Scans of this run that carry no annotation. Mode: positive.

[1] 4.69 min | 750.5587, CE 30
# peak_mz  height
88.1126  10000
92.1024  4785
608.5073  3074
334.1889  2783
112.8972  2751
206.9067  2585
468.9400  2571
388.3885  2510
160.9652  2468

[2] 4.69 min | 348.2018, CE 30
# peak_mz  height
169.0868  10000
259.2930  5454
51.6156  5386
72.4381  4756
75.7962  4551

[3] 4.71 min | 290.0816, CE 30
# peak_mz  height
205.9876  10000
187.9770  2539
246.0198  1140
248.0350  873
169.0858  538
169.9672  511

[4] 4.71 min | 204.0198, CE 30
# peak_mz  height
187.9776  10000
120.0202  6919
138.0310  3848
84.9860  3396
162.0425  3108

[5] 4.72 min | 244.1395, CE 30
# peak_mz  height
119.0193  10000
161.0654  7383
142.0348  4351
179.0767  3220
101.0088  2474
137.0298  2278
101.9504  2206
92.1032  2128
218.8816  1459

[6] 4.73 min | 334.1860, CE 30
# peak_mz  height
92.1015  10000
326.3314  4060
113.0605  3547
124.9107  3025
134.8623  2935

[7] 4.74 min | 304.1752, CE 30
# peak_mz  height
142.9102  10000
54.9757  8825
202.0009  8709
59.0501  8092
102.9128  8009

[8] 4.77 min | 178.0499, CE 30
# peak_mz  height
135.9563  10000
153.9667  9758
92.1054  8490
154.9357  5362
136.9258  4726
92.1005  4493
76.9290  4161
91.9295  4013

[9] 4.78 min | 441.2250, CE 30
# peak_mz  height
441.2231  10000
59.0612  3628
119.9210  3599
125.1679  3108

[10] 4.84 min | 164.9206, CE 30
# peak_mz  height
164.9204  10000
137.0960  1119
142.0351  1097
95.0858  1046

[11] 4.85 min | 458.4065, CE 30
# peak_mz  height
395.4114  10000
140.1428  2437
380.0764  2363
282.8372  2061
302.0224  2018
94.9631  1989

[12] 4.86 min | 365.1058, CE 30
# peak_mz  height
104.9924  10000
92.1042  6011
187.0610  5869
126.1074  5718
54.9765  5586
326.7228  5151

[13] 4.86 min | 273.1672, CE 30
# peak_mz  height
273.1665  10000
92.1060  1995
92.1001  1727
153.9978  984
250.7172  936
185.1765  913
102.9434  867

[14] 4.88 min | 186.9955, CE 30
# peak_mz  height
104.9926  10000
92.1022  3408
86.1107  979
62.9780  774
52.0367  681

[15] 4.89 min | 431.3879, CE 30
# peak_mz  height
59.0612  10000
395.4077  5801
195.7732  4617
260.0712  4561
313.3249  4075
104.0153  3721
174.9871  3665

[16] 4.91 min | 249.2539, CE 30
# peak_mz  height
132.1384  10000
118.1232  3088
64.9781  1176
229.8535  1030

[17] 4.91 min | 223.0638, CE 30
# peak_mz  height
139.0177  10000
149.0231  8472
139.0334  7686
103.0843  7358

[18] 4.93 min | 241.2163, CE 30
# peak_mz  height
176.9833  10000
98.9759  7119
158.9725  5757
116.9859  5239
158.0125  2296
241.2166  2225
223.7842  1650
140.0017  1611
95.0861  1523
117.9700  1434
71.0500  1406
99.0281  1355

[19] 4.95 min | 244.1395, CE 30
# peak_mz  height
161.0662  10000
119.0194  8232
179.0759  6108
142.0346  5747
137.0295  2341
160.0454  2162
101.0090  1699
121.0189  1454
70.0974  1232

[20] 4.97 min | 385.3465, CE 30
# peak_mz  height
92.1024  10000
337.7493  8081
101.6150  7593
89.7893  7349
104.5217  7085
73.3367  6558

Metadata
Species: Homo sapiens
MS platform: Thermo Q Exactive Orbitrap
Extract: MeOH:MeCN:H2O (5:3:2)
Material: cultured CD34+-derived reticulocytes
Method: lipidomics, positive mode
Dataset: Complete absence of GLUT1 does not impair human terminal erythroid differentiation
